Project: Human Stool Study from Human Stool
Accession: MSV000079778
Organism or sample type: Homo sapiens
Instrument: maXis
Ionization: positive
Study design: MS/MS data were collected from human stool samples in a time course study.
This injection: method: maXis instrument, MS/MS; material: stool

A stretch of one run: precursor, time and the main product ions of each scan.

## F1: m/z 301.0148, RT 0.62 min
- 107.0619  12
- 108.0687  21
- 141.0434  2
- 158.0726  2
- 159.0788  4
- 168.0547  3
- 169.0647  5
- 170.0706  7
- 184.0742  4
- 185.0814  58
- 186.0897  100
- 187.0924  12
- 204.0320  11
- 206.0302  5
- 219.0437  9
- 221.0584  45
- 222.0582  7
- 223.0557  16

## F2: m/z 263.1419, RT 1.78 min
- 103.0549  45
- 104.0626  11
- 112.0872  10
- 120.0826  100
- 138.0565  13
- 167.1042  11
- 168.0847  11
- 168.9232  11
- 173.9986  12
- 179.9427  11
- 191.0933  11
- 197.0662  11
- 204.9852  13
- 216.1673  13
- 227.0440  11
- 231.0731  11
- 243.1584  11
- 245.0000  12

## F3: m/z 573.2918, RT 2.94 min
- 125.0648  15
- 187.1079  100
- 188.1144  19
- 189.0918  15
- 216.0932  24
- 217.0803  24
- 246.1088  15
- 256.0891  18
- 267.1169  15
- 273.1211  37
- 274.1042  27
- 283.1490  18
- 335.4161  14
- 337.1804  21
- 341.1847  18
- 344.1562  17
- 354.9804  15
- 363.1095  17

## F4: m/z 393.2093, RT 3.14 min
- 112.0862  10
- 121.0890  10
- 136.0772  29
- 149.0235  8
- 151.0889  10
- 155.0822  10
- 185.1655  9
- 192.0975  11
- 201.0583  9
- 232.1169  12
- 254.1261  10
- 277.1288  11
- 309.1635  12
- 311.1662  9
- 327.1635  12
- 329.1747  11
- 391.1851  11
- 393.2085  100

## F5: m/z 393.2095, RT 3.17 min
- 110.0709  5
- 112.0885  5
- 120.0826  9
- 129.1043  7
- 136.0750  16
- 156.0795  7
- 165.0574  6
- 174.0915  6
- 182.0815  7
- 185.1664  11
- 186.0882  6
- 189.0846  5
- 201.0991  6
- 277.1289  8
- 279.1400  9
- 295.1611  6
- 347.1881  10
- 393.2111  100

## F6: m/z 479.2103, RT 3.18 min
- 120.0832  20
- 136.0769  12
- 186.1259  11
- 201.1278  10
- 215.1427  10
- 221.0960  13
- 229.1533  12
- 260.1136  12
- 325.1962  11
- 325.6508  10
- 326.1360  10
- 331.1322  13
- 348.1005  10
- 399.1488  11
- 405.1660  16
- 410.7123  12
- 461.1983  13
- 479.2111  100

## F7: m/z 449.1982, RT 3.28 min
- 120.0806  41
- 129.1019  23
- 136.0794  27
- 141.0648  19
- 149.0743  22
- 159.0775  30
- 183.1242  21
- 185.0904  24
- 187.1054  20
- 187.1396  17
- 197.1246  27
- 215.1369  19
- 247.1118  18
- 265.1588  32
- 331.2051  21
- 338.2029  17
- 373.1612  17
- 449.1957  100

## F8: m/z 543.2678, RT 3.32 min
- 110.0725  32
- 167.0916  8
- 171.1494  9
- 182.0795  12
- 195.0894  11
- 233.1305  10
- 237.1296  10
- 279.1328  100
- 280.1336  21
- 306.1205  8
- 318.1960  8
- 324.1278  16
- 336.2037  16
- 393.2238  9
- 439.1573  26
- 476.2105  10
- 510.1957  8
- 538.2291  9

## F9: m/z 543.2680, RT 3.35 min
- 110.0726  29
- 182.0809  8
- 195.0887  13
- 237.1320  6
- 279.1338  100
- 280.1375  22
- 302.0985  6
- 322.1471  5
- 324.1290  9
- 336.2028  22
- 337.2060  8
- 373.1417  5
- 393.2230  8
- 439.1555  28
- 440.1552  9
- 482.1966  7
- 510.1958  20
- 522.2660  8

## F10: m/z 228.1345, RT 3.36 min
- 119.0527  2
- 120.9121  2
- 127.0536  7
- 130.0650  5
- 131.0905  2
- 141.0565  2
- 145.0618  3
- 154.0653  51
- 155.0662  11
- 174.9886  3
- 179.0603  5
- 180.0700  3
- 181.0762  100
- 182.0791  19
- 199.0867  52
- 200.0905  4
- 209.0763  5
- 211.0689  4

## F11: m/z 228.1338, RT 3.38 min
- 97.9760  4
- 125.0649  3
- 127.0538  8
- 145.0683  6
- 146.0683  3
- 154.0657  36
- 154.1012  3
- 155.0642  12
- 168.0813  4
- 171.0449  3
- 179.0604  5
- 180.0697  10
- 181.0759  100
- 182.0774  16
- 199.0869  49
- 200.0898  5
- 209.0735  6
- 226.1703  4

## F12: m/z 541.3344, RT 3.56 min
- 101.0736  16
- 136.0751  18
- 156.0129  15
- 157.1344  50
- 181.0954  15
- 185.1271  24
- 195.0844  15
- 208.1041  15
- 223.1073  15
- 229.1543  100
- 230.1617  28
- 239.1548  12
- 279.1345  13
- 330.1580  14
- 339.2031  23
- 366.1106  13
- 469.2010  14
- 538.2504  15

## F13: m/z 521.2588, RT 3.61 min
- 120.0807  15
- 124.0755  10
- 136.0775  10
- 163.7984  7
- 187.1458  9
- 201.1203  9
- 215.1378  8
- 222.1620  7
- 228.1295  7
- 239.0895  10
- 250.1323  7
- 312.1672  7
- 344.0259  7
- 366.1109  7
- 433.2215  7
- 495.2097  7
- 518.3080  8
- 521.2564  100

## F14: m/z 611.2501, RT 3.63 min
- 156.0140  22
- 215.1365  15
- 221.1582  15
- 274.1136  16
- 288.2459  12
- 298.1192  19
- 306.9973  15
- 322.9650  15
- 325.2774  14
- 326.1628  20
- 327.1667  16
- 375.0877  18
- 384.1658  13
- 417.1705  15
- 417.7315  14
- 595.2681  15
- 609.2689  14
- 611.2530  100

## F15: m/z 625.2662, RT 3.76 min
- 136.0773  18
- 171.1055  10
- 182.0788  10
- 185.0895  13
- 258.2417  10
- 262.1116  9
- 289.9459  17
- 329.9597  10
- 387.1481  15
- 417.1700  10
- 435.1729  14
- 482.8402  9
- 504.1895  9
- 540.0054  13
- 558.0057  15
- 622.0324  70
- 623.0292  37
- 625.2666  100

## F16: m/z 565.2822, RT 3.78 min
- 121.0824  7
- 127.0913  8
- 156.0132  22
- 161.1001  8
- 171.1096  7
- 173.1278  6
- 191.0780  8
- 233.1677  6
- 267.1156  9
- 275.0629  7
- 285.0215  22
- 288.1411  7
- 296.0701  8
- 343.1866  6
- 372.1789  7
- 406.1528  7
- 563.2990  6
- 565.2807  100

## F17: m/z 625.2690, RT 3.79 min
- 136.0725  10
- 156.0195  13
- 235.1294  9
- 301.0296  11
- 301.1469  12
- 331.9565  10
- 455.9968  9
- 469.1514  10
- 475.9910  9
- 477.9846  9
- 478.0298  9
- 540.0008  33
- 558.0049  13
- 583.2805  9
- 622.0298  100
- 623.0311  54
- 623.1492  13
- 625.2668  74

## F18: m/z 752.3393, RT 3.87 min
- 110.0723  6
- 129.1036  6
- 169.1391  6
- 196.0657  7
- 209.0984  8
- 215.1407  100
- 216.1425  15
- 259.0945  8
- 294.1434  6
- 295.1265  17
- 324.1480  6
- 329.1825  10
- 337.2041  12
- 342.2312  6
- 365.1935  10
- 638.2728  6
- 638.3054  7
- 743.8312  8

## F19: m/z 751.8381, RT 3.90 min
- 110.0747  25
- 155.0723  18
- 215.1382  100
- 216.1423  38
- 233.1369  17
- 281.1501  17
- 295.1289  19
- 296.1300  21
- 366.1942  17
- 409.0222  20
- 425.1950  17
- 472.2370  16
- 479.6741  19
- 523.3039  20
- 526.3104  17
- 580.4995  18
- 619.0249  19
- 743.2618  17

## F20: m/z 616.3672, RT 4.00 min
- 136.0760  29
- 157.0962  32
- 159.0916  24
- 167.0817  26
- 173.1291  36
- 185.0918  41
- 187.1011  28
- 201.1241  50
- 203.1381  22
- 214.1193  73
- 229.1215  36
- 272.1654  23
- 280.1645  36
- 290.1724  41
- 372.1830  23
- 385.2078  22
- 387.2191  100
- 413.2000  25

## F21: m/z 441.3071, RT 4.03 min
- 103.0531  21
- 110.0721  23
- 120.0821  44
- 129.1022  19
- 136.0743  29
- 150.0515  21
- 164.0697  18
- 169.1293  25
- 185.1660  35
- 186.1653  23
- 199.1787  85
- 215.1402  38
- 227.1746  26
- 229.1541  100
- 230.1586  23
- 244.1245  19
- 251.1059  18
- 261.1917  18

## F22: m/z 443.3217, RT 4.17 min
- 110.0696  24
- 116.0685  21
- 129.1036  37
- 133.0623  22
- 137.0609  24
- 159.1144  22
- 169.1304  31
- 173.0872  25
- 173.1301  24
- 185.1635  44
- 187.1433  43
- 199.1794  100
- 213.1579  54
- 215.1406  33
- 217.1562  56
- 227.1763  62
- 229.1547  39
- 237.0892  23

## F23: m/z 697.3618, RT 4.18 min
- 157.1035  2
- 164.8504  2
- 173.0818  2
- 226.1169  2
- 235.1096  2
- 287.1665  1
- 289.1572  2
- 326.6960  2
- 331.1539  2
- 369.1294  2
- 413.1689  2
- 428.2496  2
- 437.1850  2
- 454.7177  2
- 456.5337  2
- 565.2888  2
- 695.3375  2
- 697.3596  100

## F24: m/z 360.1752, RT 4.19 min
- 120.0805  58
- 132.0998  39
- 135.0321  34
- 137.0669  33
- 161.0594  65
- 178.0861  46
- 197.0771  33
- 199.1788  100
- 200.1848  54
- 209.1006  36
- 224.1000  32
- 233.0794  48
- 245.1869  33
- 251.0457  36
- 265.1060  36
- 289.1945  36
- 357.1568  34
- 358.2301  36

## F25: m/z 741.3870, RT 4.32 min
- 105.0727  5
- 133.0863  7
- 168.1567  5
- 207.1251  5
- 229.1164  4
- 245.1430  5
- 310.0878  5
- 314.2143  4
- 321.1314  4
- 356.1573  4
- 510.1800  4
- 579.3842  5
- 597.3779  5
- 602.2852  5
- 611.2405  5
- 625.3665  5
- 633.1951  5
- 741.3836  100

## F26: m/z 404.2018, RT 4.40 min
- 110.0710  15
- 120.0795  28
- 121.0660  12
- 129.1024  15
- 132.0805  27
- 159.0868  12
- 161.0572  14
- 170.0618  15
- 181.0696  12
- 201.1146  12
- 207.0470  13
- 305.1588  23
- 331.1268  12
- 347.1609  23
- 378.1892  13
- 391.1887  22
- 401.1791  15
- 404.2016  100

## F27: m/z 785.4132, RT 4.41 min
- 114.0591  2
- 122.0972  2
- 136.0766  2
- 171.1522  2
- 177.1115  3
- 215.1415  3
- 230.1568  2
- 231.1687  3
- 245.0683  2
- 259.1208  4
- 407.0909  2
- 443.2076  2
- 530.2303  2
- 575.3292  2
- 601.3113  3
- 668.3477  2
- 736.3199  2
- 785.4142  100

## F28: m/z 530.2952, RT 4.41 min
- 106.0525  49
- 120.0804  89
- 143.1211  33
- 145.0612  41
- 163.0699  39
- 166.0907  38
- 169.1358  37
- 173.1268  40
- 181.0988  37
- 183.1469  73
- 187.1107  28
- 191.1142  92
- 197.1343  41
- 211.1450  38
- 219.1106  100
- 239.1114  31
- 242.1484  54
- 403.2002  29

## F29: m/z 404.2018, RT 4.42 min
- 120.0814  40
- 129.1034  46
- 132.1013  43
- 136.0768  67
- 155.0835  34
- 164.0717  35
- 166.0573  41
- 166.0819  34
- 198.1232  39
- 201.1215  34
- 209.0576  36
- 217.0886  31
- 226.1164  35
- 286.0696  31
- 303.0939  36
- 347.1686  34
- 402.2008  35
- 404.1996  100

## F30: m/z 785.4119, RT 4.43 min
- 136.0759  7
- 143.0820  8
- 155.0679  10
- 175.1030  8
- 217.1150  12
- 219.0759  7
- 242.1518  9
- 350.1467  11
- 394.4368  8
- 439.8533  8
- 486.2306  7
- 498.7184  10
- 502.2136  8
- 572.1008  10
- 584.0342  8
- 672.7945  8
- 783.3130  10
- 785.4203  100

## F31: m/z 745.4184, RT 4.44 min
- 130.0982  5
- 147.0821  4
- 155.0725  4
- 183.1484  4
- 200.1333  5
- 304.1310  4
- 318.1444  4
- 326.1227  4
- 340.1577  5
- 354.1828  4
- 359.1870  5
- 361.1146  4
- 414.1181  5
- 428.2004  4
- 429.2190  4
- 603.7836  4
- 612.3312  6
- 745.4188  100

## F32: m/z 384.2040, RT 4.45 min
- 99.0451  55
- 110.0654  72
- 120.0820  100
- 137.0678  52
- 147.0429  93
- 161.0571  76
- 194.0527  61
- 205.1304  63
- 208.0912  55
- 221.1026  84
- 239.1546  62
- 240.1243  61
- 241.1282  74
- 277.1215  55
- 287.1474  55
- 382.1264  62
- 382.1858  82
- 384.2002  66

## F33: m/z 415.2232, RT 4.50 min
- 99.0472  54
- 111.0443  46
- 120.0811  100
- 143.1159  62
- 159.0899  79
- 171.0845  44
- 180.1072  43
- 188.0661  57
- 217.0996  46
- 229.1500  53
- 258.1665  49
- 271.1177  43
- 288.1274  65
- 303.1453  73
- 305.1559  97
- 349.1861  65
- 391.1959  83
- 393.2102  53

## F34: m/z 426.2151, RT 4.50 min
- 99.0441  10
- 110.0704  11
- 120.0799  12
- 129.1017  12
- 130.0634  11
- 136.0753  12
- 153.0614  9
- 155.0784  9
- 167.1246  12
- 177.1115  10
- 180.1016  12
- 210.1106  22
- 321.1316  9
- 324.2110  11
- 375.1998  10
- 390.1340  12
- 393.2050  13
- 426.2160  100

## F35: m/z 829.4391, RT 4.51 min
- 133.0861  6
- 155.0718  6
- 242.1518  7
- 263.1292  5
- 279.0928  6
- 365.1388  5
- 376.2316  6
- 403.0818  5
- 429.2595  6
- 432.2697  5
- 576.2350  6
- 598.6608  5
- 612.0463  5
- 620.7715  6
- 620.9448  5
- 640.8303  6
- 651.0858  5
- 829.4425  100

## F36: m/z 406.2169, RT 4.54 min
- 96.0494  23
- 105.0715  26
- 111.0429  25
- 144.0881  26
- 160.0899  26
- 180.1041  31
- 185.1282  24
- 187.1146  28
- 211.1127  25
- 213.0977  26
- 237.1484  23
- 260.1476  23
- 285.1032  29
- 347.1309  28
- 387.1412  30
- 404.1859  28
- 404.2112  46
- 406.2190  100

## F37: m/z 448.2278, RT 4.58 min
- 120.0801  13
- 124.0799  6
- 126.0557  7
- 180.1022  8
- 183.0757  10
- 187.0855  6
- 194.1165  7
- 199.1801  9
- 230.1402  7
- 251.0853  8
- 264.1564  7
- 305.1538  6
- 347.1756  8
- 349.1831  6
- 391.1901  8
- 419.2309  10
- 435.2164  8
- 448.2284  100

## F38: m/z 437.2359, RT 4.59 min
- 99.0443  98
- 133.0898  57
- 134.0929  48
- 136.0783  53
- 144.0791  45
- 150.0550  54
- 162.0930  47
- 182.0793  51
- 227.0674  46
- 305.1590  68
- 308.1584  53
- 309.1607  47
- 347.1734  57
- 349.1821  100
- 391.1929  66
- 393.2115  75
- 435.2200  71
- 437.2346  55

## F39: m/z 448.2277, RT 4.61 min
- 110.0738  17
- 116.0709  18
- 120.0815  28
- 129.1026  31
- 132.1035  14
- 141.0684  24
- 159.0931  17
- 173.1292  17
- 183.1234  15
- 188.0748  19
- 216.0956  14
- 233.1585  14
- 277.1441  15
- 302.1528  26
- 382.1539  15
- 393.2063  26
- 404.1835  16
- 448.2253  100

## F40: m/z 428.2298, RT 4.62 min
- 133.0871  16
- 144.0769  20
- 155.0765  13
- 159.0907  16
- 173.0793  14
- 180.1011  100
- 181.1064  24
- 185.0920  15
- 185.1218  14
- 195.1481  18
- 233.0647  20
- 245.1845  21
- 295.1936  15
- 375.2030  13
- 425.7143  18
- 426.2129  15
- 426.7032  24
- 428.2256  73

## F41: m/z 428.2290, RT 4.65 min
- 95.0896  12
- 99.0432  15
- 110.0704  14
- 145.0669  14
- 157.1333  13
- 168.0769  13
- 175.0989  13
- 180.1025  100
- 181.1050  18
- 188.0704  15
- 200.1560  12
- 223.0630  16
- 228.1025  14
- 302.1518  13
- 375.1995  18
- 387.2342  12
- 410.2080  12
- 428.2296  37

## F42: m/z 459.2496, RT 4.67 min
- 111.0460  61
- 120.0804  54
- 133.0850  74
- 143.1215  46
- 155.0862  81
- 180.0975  73
- 185.1648  71
- 199.0962  51
- 199.1800  100
- 202.0841  61
- 227.1759  59
- 305.1497  48
- 321.1201  49
- 347.1687  77
- 371.1750  50
- 391.1934  93
- 394.2022  47
- 419.2243  46

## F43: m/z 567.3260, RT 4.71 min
- 110.0736  39
- 111.0439  89
- 120.0813  36
- 133.0874  100
- 134.0899  44
- 136.0784  62
- 155.0703  49
- 159.0954  42
- 175.0945  48
- 177.1149  69
- 180.0988  40
- 183.1111  39
- 201.1299  39
- 280.0898  51
- 493.2730  36
- 508.2181  39
- 564.7980  56
- 565.2781  35

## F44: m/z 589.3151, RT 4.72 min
- 120.0802  6
- 136.0776  9
- 155.0702  6
- 167.0936  6
- 173.0765  7
- 177.1126  11
- 201.1240  7
- 215.1462  5
- 229.1545  7
- 262.1337  5
- 300.1540  5
- 383.1585  6
- 542.7896  5
- 564.3024  6
- 566.2769  5
- 586.3051  14
- 586.8068  20
- 589.3104  100

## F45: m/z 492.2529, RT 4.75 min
- 99.0478  9
- 116.0718  7
- 120.0837  6
- 129.1067  10
- 166.0847  12
- 180.1019  7
- 229.1552  12
- 288.1454  7
- 303.1702  9
- 305.1548  9
- 331.2159  6
- 393.2086  8
- 430.3238  6
- 437.2423  8
- 463.2508  9
- 489.2386  9
- 489.7455  6
- 492.2534  100

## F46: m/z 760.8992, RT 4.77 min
- 155.0806  17
- 173.0935  23
- 173.1279  15
- 186.0855  17
- 201.1242  100
- 217.0791  15
- 219.1330  50
- 255.1458  18
- 257.1222  16
- 272.1631  27
- 288.1247  16
- 328.1613  15
- 344.1453  21
- 516.2198  16
- 546.2814  23
- 546.3069  17
- 587.2617  20
- 645.3683  18

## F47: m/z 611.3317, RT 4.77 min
- 129.1027  6
- 133.0859  18
- 177.1122  6
- 182.0811  6
- 199.0902  6
- 286.1401  5
- 305.1553  7
- 331.1790  6
- 344.1710  11
- 345.1805  14
- 470.2676  9
- 471.2747  6
- 486.2578  10
- 608.3180  20
- 608.8201  16
- 609.3204  17
- 609.8154  9
- 611.3253  100

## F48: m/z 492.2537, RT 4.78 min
- 120.0841  24
- 144.0798  20
- 161.1314  17
- 164.0685  16
- 164.1086  16
- 180.1045  23
- 187.1429  20
- 193.1131  15
- 229.1563  21
- 263.1342  32
- 273.2201  17
- 283.1453  16
- 412.3107  19
- 430.3299  16
- 431.3362  15
- 481.2537  15
- 490.3447  17
- 492.2539  100

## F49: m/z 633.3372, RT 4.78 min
- 115.0888  10
- 130.0710  10
- 133.0846  15
- 136.0769  11
- 137.0561  10
- 177.1078  10
- 183.1220  10
- 186.1274  9
- 215.1393  9
- 261.1243  10
- 282.1294  9
- 305.1540  10
- 429.1385  9
- 437.2405  15
- 630.3279  19
- 630.8227  23
- 631.2790  10
- 633.3397  100

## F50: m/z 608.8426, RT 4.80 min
- 120.0812  48
- 133.0865  85
- 136.0767  42
- 177.1122  44
- 233.0734  43
- 261.1306  52
- 343.1612  61
- 344.1722  61
- 345.1813  100
- 346.1795  42
- 349.1876  56
- 393.2096  62
- 437.2336  54
- 470.2628  91
- 481.2594  83
- 484.2288  48
- 486.2574  79
- 586.2998  44

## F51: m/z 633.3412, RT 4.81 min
- 133.0857  49
- 177.1142  24
- 195.1198  18
- 229.1523  16
- 231.1685  19
- 241.1845  15
- 295.1628  15
- 313.0769  14
- 349.1768  26
- 395.1372  16
- 442.2535  14
- 443.6718  14
- 481.2590  18
- 525.2731  16
- 630.3326  25
- 630.8334  21
- 631.3372  16
- 633.3351  100

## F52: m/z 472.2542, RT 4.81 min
- 120.0798  12
- 151.0368  11
- 201.1216  15
- 215.1396  14
- 229.1552  11
- 233.0673  11
- 243.0806  12
- 259.1093  13
- 329.1591  15
- 345.1852  20
- 346.1741  11
- 347.1703  100
- 348.1721  33
- 368.2576  14
- 370.1834  12
- 395.2713  11
- 412.2295  12
- 472.2589  74

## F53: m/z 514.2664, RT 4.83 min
- 116.0708  8
- 119.0482  10
- 133.0889  8
- 143.1163  6
- 155.0823  7
- 157.1271  6
- 171.1160  7
- 173.1238  7
- 174.1401  7
- 176.1082  7
- 180.1015  14
- 226.1195  19
- 229.1543  10
- 245.1224  7
- 349.1852  6
- 435.2220  7
- 512.2388  7
- 514.2670  100

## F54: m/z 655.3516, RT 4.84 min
- 133.0840  16
- 155.0706  8
- 187.1040  7
- 217.0985  8
- 302.1067  7
- 320.1536  7
- 387.0776  8
- 389.0393  7
- 420.2093  7
- 435.2632  8
- 481.2585  7
- 525.2949  7
- 527.6749  7
- 652.2758  7
- 652.3403  15
- 652.8444  16
- 653.8306  8
- 655.3541  100

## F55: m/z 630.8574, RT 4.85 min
- 133.0863  100
- 136.0737  36
- 195.1233  33
- 199.0956  47
- 201.1226  34
- 217.1056  36
- 251.0813  28
- 287.1476  46
- 305.1579  29
- 331.1749  34
- 349.1823  96
- 393.2063  49
- 394.2231  26
- 419.2337  26
- 437.2341  43
- 481.2640  55
- 525.2886  26
- 569.3043  26

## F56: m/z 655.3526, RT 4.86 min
- 110.0717  9
- 120.0794  13
- 133.0868  22
- 153.0468  9
- 160.1152  9
- 175.0923  10
- 305.1534  13
- 320.1610  13
- 322.1531  10
- 349.1799  13
- 393.2021  10
- 437.2292  15
- 597.2957  10
- 652.3435  34
- 652.8443  13
- 653.3295  16
- 653.4019  9
- 655.3511  100

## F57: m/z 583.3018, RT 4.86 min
- 129.1016  23
- 153.1624  26
- 159.0926  32
- 167.0793  25
- 180.1010  32
- 191.0768  28
- 214.1569  22
- 223.1426  61
- 225.1251  21
- 243.1281  32
- 261.1590  27
- 385.2098  23
- 403.1103  25
- 520.2731  100
- 537.2972  54
- 538.2985  22
- 581.3597  22
- 583.3007  57

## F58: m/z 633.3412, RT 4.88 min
- 120.0840  4
- 133.0855  8
- 137.0606  5
- 159.0916  6
- 177.1118  8
- 217.1022  7
- 305.1631  4
- 349.1824  9
- 393.2061  11
- 396.1249  5
- 437.2310  8
- 481.2574  6
- 609.2899  4
- 630.3311  13
- 630.8344  21
- 631.3326  10
- 631.8135  4
- 633.3395  100

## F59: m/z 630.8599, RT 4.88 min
- 104.0525  42
- 111.0467  50
- 133.0855  100
- 155.0704  44
- 173.0767  55
- 177.1131  48
- 195.1163  31
- 217.1065  40
- 219.1193  32
- 261.1295  49
- 304.1523  33
- 305.1621  69
- 349.1852  34
- 393.2090  77
- 437.2424  46
- 438.2464  38
- 507.2741  34
- 508.2147  32

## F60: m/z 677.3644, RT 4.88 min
- 133.0861  7
- 187.1434  5
- 261.1300  7
- 305.1566  7
- 349.1814  8
- 350.1370  5
- 393.2131  8
- 410.2198  4
- 410.7007  5
- 419.2200  4
- 437.2360  6
- 481.2533  11
- 567.2955  5
- 611.3218  5
- 674.3549  11
- 674.8522  13
- 675.3562  12
- 677.3656  100

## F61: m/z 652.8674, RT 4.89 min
- 133.0862  100
- 137.0605  23
- 144.0790  27
- 155.0683  33
- 173.0782  22
- 177.1121  52
- 199.0990  36
- 243.1204  38
- 261.1340  33
- 287.1512  23
- 306.1697  24
- 313.1471  21
- 349.1830  55
- 393.2120  30
- 437.2368  43
- 439.2348  21
- 481.2585  34
- 549.2928  22

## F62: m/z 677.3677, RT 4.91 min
- 133.0871  33
- 134.0933  10
- 177.1129  15
- 187.1082  12
- 235.1068  9
- 261.1328  15
- 261.1578  11
- 350.1381  32
- 393.2102  12
- 421.1983  10
- 437.2342  15
- 449.2043  22
- 507.2634  11
- 525.2888  13
- 674.3587  28
- 674.8574  19
- 675.3516  13
- 677.3633  100

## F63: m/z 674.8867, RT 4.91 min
- 129.1002  56
- 133.0854  66
- 137.0555  72
- 144.0812  60
- 166.0961  57
- 177.1128  73
- 185.1105  52
- 207.1075  50
- 217.1037  86
- 229.1561  50
- 261.1261  95
- 305.1558  59
- 327.1710  49
- 349.1798  100
- 359.1915  48
- 415.2535  74
- 481.2704  65
- 525.2859  61

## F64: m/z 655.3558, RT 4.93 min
- 133.0865  9
- 137.0618  4
- 155.0706  6
- 173.0816  3
- 217.1016  4
- 243.1208  4
- 261.1311  5
- 305.1544  4
- 349.1819  5
- 393.2083  6
- 437.2357  7
- 438.2375  3
- 481.2625  7
- 652.3406  12
- 652.8472  16
- 653.3483  14
- 653.8350  3
- 655.3521  100

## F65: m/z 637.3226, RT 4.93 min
- 133.0875  6
- 159.0882  4
- 177.1130  3
- 229.1514  3
- 271.1412  4
- 343.1653  36
- 343.2353  3
- 344.1729  100
- 345.1758  18
- 346.1774  4
- 468.2447  5
- 469.2554  21
- 470.2658  9
- 512.2406  10
- 513.2440  4
- 633.8408  5
- 634.3310  3
- 637.3240  36

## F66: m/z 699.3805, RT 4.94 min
- 129.0997  5
- 133.0874  12
- 155.0703  6
- 177.1059  5
- 195.1234  5
- 229.1568  12
- 261.1320  7
- 305.1547  16
- 349.1840  13
- 377.1311  5
- 393.2047  7
- 481.2602  8
- 525.2892  8
- 696.3658  21
- 696.8744  13
- 697.3373  7
- 697.3786  11
- 699.3789  100

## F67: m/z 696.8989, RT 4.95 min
- 111.0472  20
- 131.0726  21
- 133.0864  100
- 136.0784  24
- 140.0747  22
- 155.0708  30
- 159.0900  21
- 175.0976  22
- 177.1103  56
- 236.1241  23
- 243.1216  21
- 269.1436  21
- 305.1564  44
- 349.1854  42
- 393.2062  29
- 437.2337  27
- 525.2952  46
- 652.3214  22

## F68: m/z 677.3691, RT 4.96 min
- 111.0430  3
- 133.0874  11
- 155.0726  3
- 177.1130  4
- 215.1405  3
- 243.1201  4
- 287.1467  4
- 305.1547  4
- 349.1864  4
- 393.2095  6
- 437.2376  6
- 481.2615  3
- 525.2910  4
- 674.3577  15
- 674.8594  16
- 675.3641  11
- 675.8509  3
- 677.3663  100

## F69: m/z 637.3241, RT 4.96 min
- 120.0828  3
- 166.0495  2
- 168.1183  2
- 284.1477  2
- 303.1354  2
- 343.1656  47
- 344.1725  100
- 345.1766  23
- 346.1813  3
- 420.2139  2
- 468.2533  3
- 469.2548  21
- 470.2645  7
- 471.2574  3
- 512.2388  17
- 513.2416  6
- 633.8406  3
- 637.3212  33

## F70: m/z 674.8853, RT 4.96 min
- 133.0870  100
- 137.0602  18
- 155.0704  24
- 173.0780  23
- 177.1116  38
- 199.0947  26
- 217.1053  32
- 243.1231  30
- 261.1312  29
- 331.1786  22
- 349.1820  52
- 375.2020  28
- 393.2098  41
- 437.2331  63
- 481.2598  32
- 525.2889  36
- 547.2683  21
- 613.3444  18

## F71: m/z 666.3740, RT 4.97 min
- 133.0860  100
- 134.0884  22
- 137.0573  25
- 155.0706  32
- 173.0794  27
- 177.1177  39
- 215.1410  27
- 217.1045  24
- 261.1317  53
- 305.1575  48
- 349.1856  71
- 356.1530  27
- 393.2068  60
- 437.2344  46
- 438.2431  28
- 481.2650  42
- 525.2849  31
- 549.2882  22

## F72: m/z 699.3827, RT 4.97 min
- 131.0753  6
- 133.0867  24
- 143.0690  7
- 153.0592  7
- 155.0731  13
- 177.1139  19
- 199.0973  8
- 221.1374  9
- 229.1500  9
- 261.1311  6
- 437.2285  8
- 481.2665  6
- 613.3431  7
- 696.3675  23
- 696.8676  25
- 697.1907  7
- 697.3556  11
- 699.3786  100

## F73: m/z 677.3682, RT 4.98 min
- 111.0458  3
- 133.0864  12
- 155.0695  4
- 177.1141  6
- 199.1016  3
- 217.1044  4
- 243.1226  3
- 261.1324  4
- 306.1603  3
- 349.1845  5
- 393.2069  6
- 437.2364  7
- 481.2628  6
- 674.3591  13
- 674.8591  12
- 675.3582  9
- 675.8560  5
- 677.3660  100

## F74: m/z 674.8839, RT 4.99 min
- 111.0444  17
- 133.0872  100
- 155.0699  32
- 173.0782  17
- 177.1125  43
- 217.1040  21
- 243.1229  23
- 261.1342  17
- 287.1444  24
- 305.1575  31
- 331.1738  18
- 349.1860  26
- 393.2053  34
- 419.2314  19
- 437.2358  83
- 481.2606  43
- 525.2858  28
- 569.3099  26
